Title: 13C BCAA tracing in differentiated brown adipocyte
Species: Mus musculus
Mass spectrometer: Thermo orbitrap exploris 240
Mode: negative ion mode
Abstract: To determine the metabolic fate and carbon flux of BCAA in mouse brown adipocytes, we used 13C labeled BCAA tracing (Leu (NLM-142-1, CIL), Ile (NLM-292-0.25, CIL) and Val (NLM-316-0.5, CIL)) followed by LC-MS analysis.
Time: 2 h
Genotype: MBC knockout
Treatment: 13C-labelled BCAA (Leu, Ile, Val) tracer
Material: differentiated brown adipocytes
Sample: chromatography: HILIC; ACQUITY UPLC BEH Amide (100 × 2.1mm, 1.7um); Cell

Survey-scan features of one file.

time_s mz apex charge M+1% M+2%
175 228.1607 6.4e4 - - -
175 418.0689 1.2e5 - - -
175 289.1018 1.1e5 - - -
176 182.0129 1.1e5 - - -
176 255.0996 8.8e4 - - -
176 203.0326 8.3e4 - - -
176 415.0944 6.5e4 - - -
177 121.0314 6.5e4 - - -
178 117.0194 7.4e5 - - -
178 91.0400 2.0e5 - - -
178 258.0833 1.7e5 - - -
178 282.0094 8.6e4 - - -
179 159.0299 7.5e5 - - -
179 241.0930 1.7e5 - - -
179 253.0315 1.2e5 - - -
179 72.0091 1.1e5 - - -
179 238.0934 1.0e5 - - -
179 239.9702 8.8e4 - - -
179 275.1251 6.4e4 - - -
179 143.9915 2.0e5 - - -
179 202.0871 1.4e5 - - -
179 305.0233 8.9e4 - - -
179 320.0738 8.5e4 - - -
179 234.9760 6.9e4 - - -
180 156.0014 1.6e5 - - -
180 143.0714 1.1e5 - - -
180 173.0819 9.6e4 - - -
180 101.9809 9.4e4 - - -
180 202.0904 8.0e4 - - -
180 173.9575 7.3e4 - - -
180 237.0437 6.6e4 - - -
181 76.0396 3.4e5 - - -
181 129.0194 3.1e5 - - -
181 199.0380 1.9e5 - - -
181 332.1467 1.5e5 - - -
181 314.9280 1.3e5 - - -
181 257.0782 1.1e5 - - -
181 111.0088 6.7e4 - - -
182 287.0862 5.7e5 1 16 -
182 243.0962 2.4e5 1 15 -
182 254.9612 1.7e5 - - -
182 166.0146 1.6e5 - - -
182 235.9738 1.4e5 - - -
182 365.1173 1.3e5 - - -
182 154.9474 1.2e5 - - -
182 259.0437 9.6e4 - - -
183 172.9579 6.9e5 - - -
183 117.0558 3.1e5 - - -
183 223.0201 2.7e5 - - -
184 122.0725 1.3e5 - - -
184 169.0618 1.3e5 - - -
184 232.9791 1.1e5 - - -
184 281.0892 9.1e4 - - -
184 503.2072 7.6e4 - - -
184 190.0258 7.1e4 - - -
184 232.9248 2.7e5 - - -
184 158.0611 1.5e5 - - -
184 203.0232 1.4e5 - - -
184 196.9944 1.3e5 - - -
184 267.1087 1.2e5 - - -
184 485.1601 1.1e5 - - -
184 365.0705 1.1e5 - - -
184 299.0064 8.2e4 - - -
184 147.0299 6.4e4 - - -
185 204.0666 3.6e5 1 10 -
185 190.0180 2.9e5 - - -
185 389.1151 2.1e5 1 20 -
185 300.0397 1.5e5 - - -
185 392.0895 1.2e5 - - -
185 104.0620 8.2e4 - - -
185 99.0451 6.4e4 - - -
186 106.0411 1.8e5 - - -
186 142.0203 1.7e5 - - -
186 403.1000 1.2e5 - - -
186 202.0266 1.2e5 - - -
187 236.9924 2.0e5 - - -
187 235.1817 8.8e4 - - -
187 283.0288 6.7e4 - - -
188 149.0456 2.2e5 - - -
188 209.0668 9.9e4 - - -
188 179.0381 3.9e5 - - -
188 209.9690 3.4e5 - - -
188 119.0170 2.3e5 - - -
188 156.9986 1.0e5 - - -
188 294.9469 6.2e4 - - -
189 141.0190 3.2e5 - - -
189 129.0558 2.1e5 - - -
189 109.0408 9.3e4 - - -
189 206.9944 8.1e4 - - -
189 219.9776 6.2e4 - - -
190 201.0256 9.3e5 1 6 -
190 341.1449 1.9e5 1 16 -
190 99.0064 1.4e5 - - -
190 254.9487 7.7e4 - - -
190 159.1027 6.7e4 - - -
191 112.9880 3.8e5 - - -
191 121.0507 2.1e5 - - -
191 167.8365 1.3e5 - - -
192 92.9280 4.7e5 - - -
192 97.0659 3.0e5 - - -
192 181.0718 1.8e5 - - -
192 225.9268 1.6e5 - - -
192 204.9245 1.3e5 - - -
192 223.0588 8.9e4 - - -
193 305.0968 8.9e5 1 17 -
193 116.9725 3.7e5 - - -
193 177.9056 1.3e5 - - -
193 141.0557 1.2e5 - - -
193 118.9696 1.2e5 - - -
193 235.8643 6.1e4 - - -
193 304.1127 5.1e5 1 15 -
193 182.9500 1.6e5 - - -
193 157.0273 1.3e5 - - -
193 135.9210 1.2e5 - - -
193 179.9026 9.5e4 - - -
193 198.9077 8.2e4 - - -
193 331.1169 7.8e4 - - -
193 128.0102 6.9e4 - - -
193 156.0182 6.5e4 - - -
194 370.1075 4.8e5 1 14 -
194 223.0824 4.0e5 1 10 -
194 121.9441 3.8e5 - - -
194 201.0349 3.6e5 - - -
194 498.2897 2.8e5 1 28 -
194 228.0282 2.3e5 - - -
194 171.8887 2.1e5 - - -
194 173.0041 2.0e5 - - -
194 192.9586 1.7e5 - - -
194 344.1194 1.7e5 - - -
194 176.9811 1.7e5 - - -
194 210.8423 1.5e5 - - -
194 247.0218 1.2e5 - - -
194 208.8454 1.1e5 - - -
194 367.1078 1.1e5 - - -
194 350.0812 7.7e4 - - -
194 152.9367 7.5e4 - - -
194 193.0256 7.1e4 - - -
194 210.9463 6.4e4 - - -
194 178.9782 6.2e4 - - -
195 317.1011 5.9e5 1 11 28
195 323.1073 5.8e5 - - -
195 128.9992 3.7e5 - - -
195 150.8867 3.3e5 - - -
195 202.0730 3.1e5 - - -
195 152.8837 3.0e5 - - -
195 226.0125 2.8e5 - - -
195 237.1012 2.7e5 - - -
195 130.9963 2.3e5 - - -
195 359.0835 2.3e5 - - -
195 260.0348 2.2e5 - - -
195 481.2574 1.7e5 - - -
195 229.0121 1.6e5 - - -
195 223.0289 1.5e5 - - -
195 225.0260 1.3e5 1 23 -
195 173.8857 1.3e5 - - -
195 228.0096 1.1e5 - - -
195 199.0018 1.1e5 - - -
195 329.1528 1.0e5 - - -
195 311.1019 1.0e5 - - -
195 301.0698 1.0e5 - - -
195 256.9943 1.0e5 - - -
195 239.0983 9.9e4 - - -
195 154.8808 9.9e4 - - -
195 168.9141 9.0e4 - - -
195 340.0888 8.6e4 - - -
195 166.8605 8.0e4 - - -
195 268.8010 7.9e4 - - -
195 164.8390 7.5e4 - - -
195 168.8576 6.9e4 - - -
195 233.9184 6.8e4 - - -
195 269.9895 6.8e4 - - -
195 254.9972 6.4e4 - - -
195 226.8164 6.1e4 - - -
196 108.9020 5.6e5 - - -
196 130.9573 4.2e5 - - -
196 110.8991 3.8e5 - - -
196 332.0593 3.0e5 - - -
196 96.9698 2.9e5 - - -
196 163.8403 2.5e5 - - -
196 165.8373 2.5e5 - - -
196 132.9544 1.6e5 - - -
196 171.8319 1.4e5 - - -
196 161.0356 1.3e5 - - -
196 162.8425 1.1e5 - - -
196 334.0562 9.6e4 - - -
196 197.0386 9.6e4 - - -
196 204.8253 7.9e4 - - -
196 220.9711 7.6e4 - - -
196 175.0013 6.8e4 - - -
196 186.9246 6.4e4 - - -
196 202.8284 6.1e4 - - -
197 96.9221 4.3e5 - - -
197 146.8668 3.8e5 - - -
197 148.8639 1.4e5 - - -
197 98.9668 9.3e4 - - -
197 164.8396 9.0e4 - - -
197 231.0278 7.3e4 - - -
197 170.8333 6.2e4 - - -
198 155.9112 6.6e5 - - -
198 157.9082 4.9e5 - - -
198 116.0040 4.3e5 - - -
198 144.8697 3.0e5 - - -
198 128.8922 2.7e5 1 11 84
198 211.1088 2.0e5 - - -
198 202.0576 1.3e5 - - -
198 159.9054 1.1e5 - - -
198 132.8864 8.5e4 - - -
198 217.1290 7.1e4 - - -
198 509.2888 5.0e5 - - -
198 167.8367 3.7e5 - - -
198 118.0010 2.9e5 - - -
198 341.0728 2.8e5 1 16 36
198 287.0906 1.3e5 - - -
198 202.0682 7.5e4 - - -
199 127.0168 9.0e5 1 4 35
199 202.0739 3.6e5 - - -
199 226.0047 9.0e4 - - -
200 483.2730 1.8e5 - - -
200 169.0072 1.7e5 - - -
200 171.0043 1.6e5 - - -
200 222.0105 1.4e5 - - -
200 198.9347 6.6e4 - - -
201 97.9650 1.9e5 - - -
201 358.1270 1.1e5 - - -
201 296.1271 6.1e4 - - -
202 481.2574 3.6e5 - - -
202 202.0852 3.0e5 - - -
202 202.0727 2.9e5 - - -
202 248.9794 1.9e5 - - -
202 224.0075 1.7e5 - - -
202 200.9318 8.6e4 - - -
202 347.0813 8.1e4 - - -
202 785.6693 7.5e4 - - -
202 200.0148 6.3e4 - - -
202 215.0328 8.3e5 1 7 31
202 202.0575 3.4e5 - - -
202 208.9346 2.8e5 - - -
202 229.1346 2.1e5 - - -
202 301.9828 2.0e5 - - -
202 355.9840 1.6e5 - - -
202 250.9765 1.5e5 - - -
202 696.6647 1.3e5 - - -
202 199.0493 1.2e5 - - -
202 210.9317 1.1e5 - - -
202 460.9923 1.0e5 - - -
202 212.0334 9.6e4 - - -
202 802.6711 9.1e4 - - -
202 305.9769 7.3e4 - - -
202 676.3340 6.7e4 - - -
202 461.9908 6.6e4 - - -
203 193.9791 9.1e5 - - -
203 197.9733 6.4e5 - - -
203 199.9704 1.4e5 - - -
203 246.9823 1.2e5 - - -
203 409.9859 1.2e5 - - -
203 357.9810 1.2e5 - - -
203 783.6718 1.1e5 - - -
203 464.9865 1.0e5 - - -
203 299.9857 9.6e4 - - -
203 802.0052 7.9e4 - - -
203 265.1102 7.6e4 - - -
203 289.1019 7.6e4 - - -
203 516.6585 7.0e4 - - -
203 286.9121 6.5e4 - - -
203 353.9869 6.2e4 - - -
204 89.9697 6.2e5 - - -
204 144.9700 5.5e5 - - -
204 125.9464 3.7e5 - - -
204 329.4831 2.6e5 - - -
204 330.4816 2.5e5 - - -
204 499.6564 2.2e5 - - -
204 108.9198 2.0e5 - - -
204 356.9824 1.7e5 - - -
204 327.4860 1.5e5 - - -
204 496.9936 1.2e5 - - -
204 251.0402 1.1e5 - - -
204 91.9667 1.0e5 - - -
204 515.9929 9.6e4 - - -
204 407.9889 8.4e4 - - -
204 641.6638 7.4e4 - - -
204 489.4909 6.5e4 - - -
204 846.0183 6.4e4 - - -
205 106.9228 2.1e5 - - -
205 836.0099 2.0e5 - - -
205 497.6593 1.6e5 - - -
205 354.9855 1.5e5 - - -
205 331.4801 1.5e5 - - -
205 198.0176 1.4e5 - - -
205 269.0507 1.3e5 - - -
205 839.3382 1.3e5 - - -
205 785.0035 1.2e5 1 25 -
205 784.3379 1.1e5 - - -
205 697.3303 1.1e5 - - -
205 835.3444 9.2e4 1 33 -
205 463.9877 8.7e4 - - -
205 110.9169 8.5e4 - - -
205 834.0132 8.2e4 - - -
205 517.9898 7.4e4 - - -
205 332.4786 6.4e4 - - -
205 840.6697 6.1e4 - - -
206 123.9494 3.4e5 - - -
206 328.4846 2.3e5 - - -
206 498.3250 1.9e5 - - -
206 498.9907 1.9e5 - - -
206 694.0020 1.5e5 1 22 106
206 303.9799 1.5e5 - - -
206 490.4895 6.7e4 - - -
206 800.6742 6.2e4 - - -
207 225.0980 5.6e5 - - -
207 200.0980 3.0e5 - - -
207 74.9402 2.2e5 - - -
207 202.0942 1.8e5 - - -
207 693.3358 1.3e5 - - -
207 127.9435 1.1e5 - - -
207 500.9878 9.5e4 - - -
207 640.3324 6.3e4 - - -
207 427.6538 8.0e4 - - -
207 281.0547 7.4e4 - - -
207 428.3195 7.4e4 - - -
207 496.3279 6.2e4 - - -
208 170.0239 2.8e5 - - -
208 500.3221 1.5e5 - - -
208 172.0210 9.5e4 - - -
208 426.9880 6.8e4 - - -
208 678.3307 6.8e4 - - -
209 273.0749 7.2e4 - - -
209 692.0047 6.5e4 - - -
210 225.0244 3.6e5 - - -
210 181.0718 2.4e5 - - -
210 462.9894 1.6e5 - - -
210 289.0891 1.0e5 - - -
211 290.0828 3.2e5 - - -
211 236.0929 1.1e5 - - -
211 121.0507 9.8e4 - - -
211 224.0280 9.7e4 - - -
211 692.6704 8.6e4 - - -
211 221.0840 6.3e4 - - -
212 659.9978 6.6e4 - - -
212 837.3410 1.7e5 1 23 -
212 838.5063 1.2e5 1 65 43
212 836.5089 9.8e4 2 157 -
212 834.6784 6.9e4 3 112 -
212 676.9995 6.1e4 - - -
213 836.6753 1.6e5 - - -
213 229.1346 1.3e5 - - -
213 174.9642 1.3e5 - - -
213 837.5077 1.1e5 - - -
213 134.8662 1.0e5 - - -
213 783.0062 9.9e4 - - -
213 213.9752 6.8e4 - - -
213 659.3320 6.5e4 - - -
214 132.8679 4.1e5 - - -
214 838.0067 2.8e5 1 42 -
214 694.6675 1.8e5 - - -
214 695.3333 1.8e5 - - -
214 330.9191 1.4e5 1 28 -
214 136.8632 1.1e5 - - -
214 177.9985 9.0e4 - - -
214 192.9456 9.0e4 - - -
214 835.5107 7.7e4 - - -
214 801.3399 7.5e4 - - -
214 501.6531 6.6e4 - - -
215 176.0387 6.9e5 - - -
215 134.8649 2.1e5 - - -
215 170.9855 1.6e5 - - -
215 838.6725 1.5e5 3 79 -
215 658.6655 6.7e4 - - -
215 203.0866 6.5e4 - - -
215 197.9582 6.2e4 - - -
216 188.9516 7.8e5 1 7 63
216 198.9545 1.9e5 - - -
216 179.0488 7.6e4 - - -
216 135.0759 4.9e5 - - -
216 128.0354 3.5e5 - - -
216 75.0088 3.0e5 - - -
216 117.0194 2.8e5 - - -
216 116.0354 1.8e5 - - -
216 120.0569 1.7e5 - - -
216 840.0040 1.6e5 - - -
216 252.9417 1.6e5 - - -
216 165.0193 1.2e5 - - -
216 126.0310 7.9e4 - - -
216 102.0197 7.4e4 - - -
217 162.9824 6.8e5 - - -
217 168.9894 2.1e5 - - -
217 118.9926 2.0e5 - - -
217 158.9105 1.5e5 - - -
217 88.0040 1.4e5 - - -
217 205.0289 1.3e5 - - -
217 212.9793 1.1e5 - - -
217 332.9161 7.2e4 - - -
218 155.9112 7.3e5 - - -
218 157.9082 6.4e5 1 20 23
218 184.9273 5.4e5 - - -
218 156.9123 5.3e5 - - -
218 166.0179 4.9e5 - - -
218 303.0855 3.2e5 - - -
218 267.0909 2.1e5 - - -
218 208.1286 2.1e5 - - -
218 96.9221 1.4e5 - - -
